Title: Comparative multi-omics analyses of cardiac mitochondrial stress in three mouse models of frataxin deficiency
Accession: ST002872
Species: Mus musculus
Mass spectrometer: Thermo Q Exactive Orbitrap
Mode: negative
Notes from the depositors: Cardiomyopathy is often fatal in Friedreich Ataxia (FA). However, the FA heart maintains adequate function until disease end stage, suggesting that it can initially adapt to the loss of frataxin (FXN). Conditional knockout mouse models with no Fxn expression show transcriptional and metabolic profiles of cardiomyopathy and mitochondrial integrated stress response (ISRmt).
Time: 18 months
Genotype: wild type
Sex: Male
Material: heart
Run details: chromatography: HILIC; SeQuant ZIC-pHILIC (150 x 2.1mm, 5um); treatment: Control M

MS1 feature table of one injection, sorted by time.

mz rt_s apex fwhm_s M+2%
144.992 545 2.3e4 70 -
195.041 545 2.1e4 62 -
119.039 545 2.1e4 37 -
112.012 545 2.0e4 26 -
185.057 545 2.0e4 30 -
170.997 545 1.7e4 14 -
199.134 545 1.6e4 12 -
198.041 545 1.3e4 7 -
120.066 546 1.3e5 16 -
420.058 546 4.0e4 11 -
100.961 546 3.7e4 69 -
344.072 546 2.1e4 5 -
130.042 547 4.7e4 10 -
256.996 547 3.1e4 44 -
138.023 547 3.0e4 11 -
94.925 547 2.3e4 14 -
343.037 547 2.2e4 31 -
111.045 547 2.1e4 70 -
138.039 547 1.9e4 22 -
119.947 548 1.1e5 38 -
359.014 548 9.8e4 38 -
187.010 548 6.5e4 85 -
456.995 548 5.0e4 38 -
150.001 548 4.2e4 11 -
159.077 548 4.2e4 19 -
218.999 548 2.6e4 37 -
177.048 548 2.4e4 17 -
119.031 548 1.9e4 27 -
244.023 548 1.9e4 17 -
146.063 548 1.9e4 20 -
538.998 548 1.8e4 34 -
517.003 548 1.8e4 12 -
263.035 548 1.7e4 7 -
375.995 548 1.5e4 11 -
170.833 550 8.4e4 14 -
220.996 550 6.9e4 78 -
168.836 550 5.5e4 14 -
441.017 550 5.0e4 38 -
100.012 550 1.8e4 55 -
192.958 551 1.5e5 49 -
